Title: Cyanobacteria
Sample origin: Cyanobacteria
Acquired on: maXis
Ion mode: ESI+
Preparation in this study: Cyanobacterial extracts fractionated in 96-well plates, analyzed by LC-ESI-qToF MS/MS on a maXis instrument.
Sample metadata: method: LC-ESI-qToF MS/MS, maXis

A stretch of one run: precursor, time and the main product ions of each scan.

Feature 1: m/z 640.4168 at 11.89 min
640.4167	100
569.3187	31
637.4679	26
607.8780	19
504.9237	19
283.2718	18
129.9895	18
577.5886	18
108.0806	18
365.0592	18
594.5752	18
302.9644	17
520.5795	17
638.4874	17
375.1981	17
606.6714	17
638.7420	17
150.0865	16
158.9684	16
520.4114	16
532.4758	16
607.5002	16

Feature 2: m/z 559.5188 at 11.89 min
559.5153	100
557.4683	23
556.4691	17
226.9488	12
284.9119	8
512.5071	7
497.2744	7
513.5063	6
557.3054	6
197.1356	5
254.1367	5
420.2290	5
90.9809	5
249.2018	5
289.8962	5
469.3174	5
529.3119	5
557.3576	5
443.0432	5
557.0148	5
519.7762	5
524.3555	5

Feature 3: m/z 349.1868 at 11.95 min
347.2555	100
347.3311	65
234.2523	63
123.0100	56
260.0438	55
155.1805	49
199.2081	43
192.9455	42
212.8283	42
347.2945	39
333.3386	38
347.1984	37

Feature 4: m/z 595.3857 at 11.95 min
525.4086	100
158.9999	92
227.0097	82
592.8000	80
494.6783	66
492.6574	63
575.4866	60
233.1508	58
539.7318	51
592.5106	50
239.9839	46
469.3566	45
593.6557	44
357.2959	43
526.4084	43
312.3899	42
520.6132	41
255.1369	40
593.5079	40
200.1447	39
592.6891	37
214.0992	36

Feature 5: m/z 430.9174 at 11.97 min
227.0585	100
159.0366	32
428.9485	12
136.0868	12
428.5214	10
429.3645	9
236.0174	8
292.0099	8
349.3353	8
428.4324	8
228.0639	7
365.3539	7
415.4463	7
363.0853	7

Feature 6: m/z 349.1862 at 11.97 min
347.3382	100
148.1882	86
101.9142	84
199.1823	54
253.2802	48
347.4197	42
347.2982	39

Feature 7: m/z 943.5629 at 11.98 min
665.5717	100
227.0571	52
571.5042	48
589.5231	47
666.5707	40
621.5612	35
615.5092	31
647.5507	30
622.5665	26
363.0923	26
266.0846	25
503.4836	19
590.5235	17
522.8497	16
494.7935	16
572.5053	16
846.6757	14
941.0609	14
851.2812	13
547.4813	13
577.1285	13
457.2852	13

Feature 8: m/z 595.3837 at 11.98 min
227.0576	100
593.6762	58
363.0983	44
526.5333	41
294.1160	41
492.7788	39
274.3017	39
509.5482	38
525.5323	37
306.9637	37
461.0860	37
430.4919	34
549.6634	32
159.0361	32
156.1537	30
563.1304	30
157.0655	30
591.6906	29
287.2905	28
389.3419	28
593.6110	28
229.2166	28

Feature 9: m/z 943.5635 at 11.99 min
665.5718	100
571.4976	64
666.5764	59
647.5500	51
572.5073	30
648.5609	27
227.0604	27
616.5222	27
621.5582	24
590.5200	24
622.5584	23
589.5196	21
623.5721	19
615.5123	18
363.0972	17
941.1653	16
941.2336	16
606.5244	15
431.1151	15
494.8140	14
941.1314	14
667.5738	13

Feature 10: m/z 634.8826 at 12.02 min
363.0114	100
431.0145	79
227.0039	64
499.0168	19
158.9997	16
569.4460	12
567.0195	12
295.0058	11
570.4608	10
432.0266	9
618.7516	9
364.0129	8
266.0227	8
617.5654	7
632.6417	7
176.1591	6
433.0142	6
566.6219	6
631.6597	6
117.9545	6
603.6970	6
320.3339	6

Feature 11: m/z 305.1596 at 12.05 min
305.1569	100
303.1403	16
158.9625	7
213.0570	6
251.2894	6
270.2285	6
303.1053	5
109.0325	5
303.2731	5

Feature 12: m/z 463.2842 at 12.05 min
463.2892	100
226.9503	68
393.2067	45
460.4539	25
320.1591	21
298.2786	20
158.9660	19
242.2823	19
461.2058	19
415.3437	17
242.9301	17
261.1487	16
306.2646	15
266.1025	15
331.0004	14

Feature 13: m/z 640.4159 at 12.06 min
640.4080	100
226.9504	40
638.5507	36
637.2848	28
569.3239	23
537.5217	22
200.9628	21
447.9331	20
336.2350	20
637.5366	19
366.9977	19
222.1103	18
557.1984	18
158.9676	18
401.9347	16
354.0478	16
383.2832	16
570.3351	16
175.9578	15
371.1487	15
638.3892	15
328.2145	14

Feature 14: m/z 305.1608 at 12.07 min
303.1792	100
281.1330	67
301.1133	47
216.1901	42
283.0385	42
303.2303	42
231.1285	41

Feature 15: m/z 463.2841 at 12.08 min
227.0044	100
377.2761	35
461.3920	35
417.8965	33
159.0085	32
331.2421	29
257.0295	29
395.1159	29
397.1720	28
431.4817	28
452.3897	28
149.0536	27
393.2928	27
188.1104	26
393.3223	26
198.0948	26
461.5082	25
284.8799	24
375.2452	24
217.1540	23
313.1967	23
460.3940	16

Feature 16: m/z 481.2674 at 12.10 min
441.5081	100
209.1456	61
478.3952	60
264.9922	52
210.2092	49
438.4045	49
359.2987	48
209.2003	47
385.4199	47
479.4775	44
442.4946	43
244.0608	40
275.2553	40
292.2276	40
310.2194	40
227.0607	39
478.5654	39
479.5566	39
450.4529	38
323.2958	36
394.1251	35
478.7430	35

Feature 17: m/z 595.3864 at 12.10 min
227.0585	100
525.5370	83
363.0992	59
593.7891	51
415.1140	32
421.4081	32
110.0822	32
212.2084	32
337.3549	32
184.9760	31
578.7699	31
253.1820	30
74.0617	30
199.0418	30
593.7573	30
391.4738	28
430.1161	28
518.7292	28
520.6942	28
550.6392	28
319.3492	28
325.2244	28

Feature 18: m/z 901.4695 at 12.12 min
645.5251	100
227.0570	96
635.1725	55
431.1158	49
758.7595	48
703.1915	47
519.3560	43
646.5294	43
499.1330	39
647.5317	37
771.2142	36
855.8788	36
502.3955	30
159.0412	24
759.7671	23
503.4073	22
856.8896	22
520.3598	19
824.7209	19
494.7900	18
601.5071	18
839.2386	18

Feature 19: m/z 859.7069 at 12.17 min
757.7698	100
227.0070	70
585.5821	45
501.4710	43
857.8564	36
758.7717	35
502.4774	33
335.2932	32
552.6395	32
551.6373	31
729.7706	31
759.7839	31
123.1426	26
573.6194	25
469.9436	24
585.6497	24
645.6666	24
797.9858	24
573.1687	23
191.1114	23
349.2602	23
467.6809	23

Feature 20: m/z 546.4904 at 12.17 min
165.1644	100
432.9749	42
481.3708	42
349.2639	41
166.1772	40
175.9967	40
377.3258	39
511.4380	39
540.9530	39
101.0460	37
118.9946	37
467.5346	37
489.5659	37
515.3617	37
543.6492	37
305.2232	36
541.8800	36
301.0265	36
430.9355	36
210.2317	35
319.2062	35
544.6439	34

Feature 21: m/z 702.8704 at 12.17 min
227.0024	100
431.0167	44
363.0072	35
159.0011	34
499.0172	29
567.0201	28
699.1523	21
700.7234	14
699.5943	11
68.0147	10
295.0088	10
365.0242	9
430.3613	9
172.1390	9
567.0805	9
431.9774	8
432.0364	8
495.3922	8
446.3870	8
61.0333	8
266.0207	8
336.2780	8

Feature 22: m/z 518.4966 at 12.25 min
518.4918	100
226.9511	85
262.2542	52
280.2586	45
107.9625	42
516.4124	40
379.9271	38
270.2891	36
515.2477	36
516.3434	32
120.0803	32
362.9172	31
245.2148	30
271.1873	30
304.9035	30
315.0791	30
515.3466	30
142.1598	29
512.1983	29
516.5239	29
390.1156	29
441.2924	29

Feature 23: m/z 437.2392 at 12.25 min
437.2339	100
299.0380	10
197.9716	9
273.0587	9
137.0268	9
184.8894	9
232.9769	9
371.1552	8
435.3472	8
434.2700	8
158.9696	8
402.2450	8
371.2450	8
145.9554	8
253.0934	8
369.8964	8
371.8166	8
320.8606	7
358.1783	7
435.2766	5

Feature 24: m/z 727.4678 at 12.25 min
685.4285	100
686.4274	51
558.4778	34
723.5075	28
687.4257	21
524.8240	18
134.1071	17
522.5923	17
642.4183	17
248.1594	16
157.1006	16
248.8873	16
476.2594	16
659.3975	16
696.4135	16
252.8940	15
411.1834	15
434.8947	15
187.0894	15
380.3151	15
501.0843	15
559.5107	15

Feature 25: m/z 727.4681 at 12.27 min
727.4574	100
685.4274	47
686.4318	19
723.5087	16
686.4944	13
724.5110	13
687.4386	12
488.2393	10
725.6287	10
292.7187	9
133.0605	9
311.1772	9
337.2461	9
252.8864	8
452.0021	8
196.1167	8
457.8218	8
664.9290	8
373.4265	8
592.3784	8
657.3533	7
707.5876	7

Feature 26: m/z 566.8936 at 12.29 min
226.9511	100
362.9247	63
430.9150	26
158.9635	23
294.9382	16
565.3783	15
522.5634	14
381.3147	10
563.4555	9
563.8477	9
464.5249	9
510.5756	9
216.9327	9
428.9387	9
431.9157	9
565.2994	9
173.0817	8
335.2691	8
495.8430	8
271.9001	8
313.2742	8
217.1145	8

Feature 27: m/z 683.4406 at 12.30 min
683.4355	100
226.9494	15
173.0817	11
681.4124	10
681.5046	10
475.4104	9
417.1837	9
448.3719	9
158.9602	9
650.9894	9
188.0769	8
496.3616	8
469.9281	8
510.2294	8
331.1711	7
401.2613	7
406.2281	7
410.2839	7
562.7990	7
411.9158	7
650.8523	7
415.1982	7

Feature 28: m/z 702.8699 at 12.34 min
430.9134	100
226.9505	60
158.9632	31
498.8958	24
362.9276	19
600.4938	18
566.8882	17
265.9630	10
227.9584	9
294.9343	9
663.4960	9
301.1971	9
699.4633	9
269.9505	8
425.3076	8
289.2427	8
538.2462	8
359.8723	8
228.9468	8
537.9369	8
291.1889	7
129.9831	7

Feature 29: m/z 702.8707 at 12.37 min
430.9142	100
226.9520	59
362.9239	36
158.9657	29
498.9003	28
566.8912	23
431.9150	17
294.9409	16
700.5834	12
634.8842	10
364.9366	9
401.9331	9
363.9329	8
469.9149	8
699.5954	8
467.5417	8
494.5662	7
699.5450	7
600.5016	7
699.4042	6
567.9000	6
537.9129	6

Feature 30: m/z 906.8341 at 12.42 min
226.9508	100
903.5599	30
362.9263	28
607.2624	21
702.8615	21
770.8569	17
904.5652	17
430.9174	16
885.5478	15
779.5259	13
634.8723	13
129.9932	12
904.6605	12
431.9262	11
468.8025	11
566.8900	11
838.8361	11
441.2919	10
905.1611	10
660.7957	10
804.8472	10
904.3560	10

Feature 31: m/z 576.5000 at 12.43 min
576.4980	100
226.9626	12
233.1478	11
256.1685	11
304.9706	11
560.5393	10
573.3423	10
574.8981	10
135.0495	10
256.0888	9
158.9701	8
568.1276	8
573.5436	8
375.1718	8
440.8640	8
574.5408	8
236.8976	8
286.2451	8
375.9354	8
536.6826	8
371.1703	8
516.5558	8

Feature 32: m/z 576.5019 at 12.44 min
576.4950	100
573.8382	9
226.9505	5
573.3438	5
574.4725	4
492.5500	3
574.4938	3
158.9630	3
507.1394	3
474.4546	2
123.1045	2
142.9345	2
238.9537	2
297.3027	2
438.7843	2
574.8918	2
337.1547	2
341.0652	2
574.5522	2
165.0492	2
363.9380	2
278.2805	2

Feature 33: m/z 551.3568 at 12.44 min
508.5418	100
551.3523	58
509.5443	38
481.2649	24
549.3115	17
226.9530	14
482.2724	13
510.5475	13
464.5256	12
526.5309	11
548.2744	10
256.2682	10
548.8524	10
156.0647	9
464.4933	8
200.9455	8
262.2429	8
318.2136	8
549.2301	8
270.9745	8
118.0520	8
282.3075	8

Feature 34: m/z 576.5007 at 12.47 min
576.4958	100
256.2604	6
573.4803	5
573.3997	5
122.0975	5
573.5399	5
573.3218	5
492.5632	5
484.4080	4
371.1640	4
408.1990	4
573.0327	4
531.5302	4
573.2233	4
507.2962	3
551.0231	3
532.5447	3
534.5812	3
265.9496	3
494.5662	3
504.4006	3
315.1467	3

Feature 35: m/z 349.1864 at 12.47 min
349.1826	100
347.1252	15
347.1632	11
243.7370	7
268.9408	7
281.1726	6
288.1975	6
221.1590	6
144.9883	6
279.9059	5
295.7504	5
149.0277	5

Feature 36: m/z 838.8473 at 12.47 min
226.9507	100
702.8615	23
362.9297	21
566.8868	17
158.9630	17
634.8748	17
430.9127	12
585.4400	12
635.8764	11
836.4724	10
770.8473	9
703.8607	8
471.0753	7
636.8873	7
321.2423	7
336.9723	7
429.2731	7
655.3417	6
772.4875	6
587.4536	6
163.1474	6
271.0894	6

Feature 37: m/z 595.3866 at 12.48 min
595.3809	100
525.2849	26
226.9529	25
158.9671	20
526.2856	17
362.9228	15
536.5046	13
593.3724	12
100.0395	8
580.8727	8
529.2979	8
552.4957	7
529.8154	7
547.5108	7
593.6556	7
216.9292	7
592.4515	7
294.9417	7
593.5483	7
253.0590	6
392.9121	6
495.5670	6

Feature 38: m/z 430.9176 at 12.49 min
226.9516	100
158.9637	22
429.3176	14
429.3522	12
227.9533	11
429.1730	10
428.2407	9
430.9207	8
159.9653	8
149.0279	7
329.1890	7
287.0335	6
318.8786	6
428.7297	6
167.9386	5
415.2546	5
428.4165	5
295.9460	5
428.3094	5
429.2285	5

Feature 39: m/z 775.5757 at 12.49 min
775.5692	100
771.4904	13
226.9501	13
772.4967	13
773.4901	10
430.9185	8
294.9335	8
771.8535	7
494.5607	7
498.9044	7
442.2608	6
473.0760	5
133.1022	5
300.0137	5
363.9260	5
285.2862	5
355.1911	5
180.0817	5
228.9488	5
147.1220	5
360.9494	5
432.9143	5

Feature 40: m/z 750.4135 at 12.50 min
709.3787	100
711.3824	56
710.3826	53
712.3830	24
746.8429	8
750.4023	6
747.8480	6
694.3580	5
713.3799	4
226.9545	4
494.5493	4
653.3218	3
695.3518	3
693.3468	3
683.4293	3
566.9026	3
158.9635	3
521.2175	3
272.9708	3
457.2524	3
495.5690	3
625.4732	3

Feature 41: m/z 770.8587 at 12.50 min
226.9514	100
498.9033	55
634.8831	43
566.8911	39
362.9279	35
158.9641	34
430.9112	33
499.9073	21
90.9734	15
567.9062	13
417.0222	13
431.9147	12
702.8699	12
767.4993	12
537.9143	11
733.4179	10
88.1109	10
415.8064	10
555.0960	10
580.7441	10
746.5303	10
722.4317	10

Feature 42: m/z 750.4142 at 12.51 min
709.3868	100
711.3881	46
710.3907	40
712.3890	29
746.8553	5
226.9527	4
713.3931	4
693.3550	3
466.5287	3
750.4069	2
748.8528	2
694.3608	2
747.8645	2
441.2942	2
362.9171	2
714.3954	2
494.5656	2
711.0440	2
556.1987	1
521.2320	1
653.3293	1
615.5535	1

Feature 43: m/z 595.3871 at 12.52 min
595.3843	100
362.9258	24
158.9644	18
492.5444	16
430.9139	14
209.0459	12
205.1079	12
363.9401	11
184.8904	10
551.6130	10
295.1925	9
112.0593	9
451.5123	9
269.3126	9
566.4829	9
570.1315	9
268.3043	9
506.5627	9
509.1327	8
510.2694	8
593.3337	8
254.2916	8
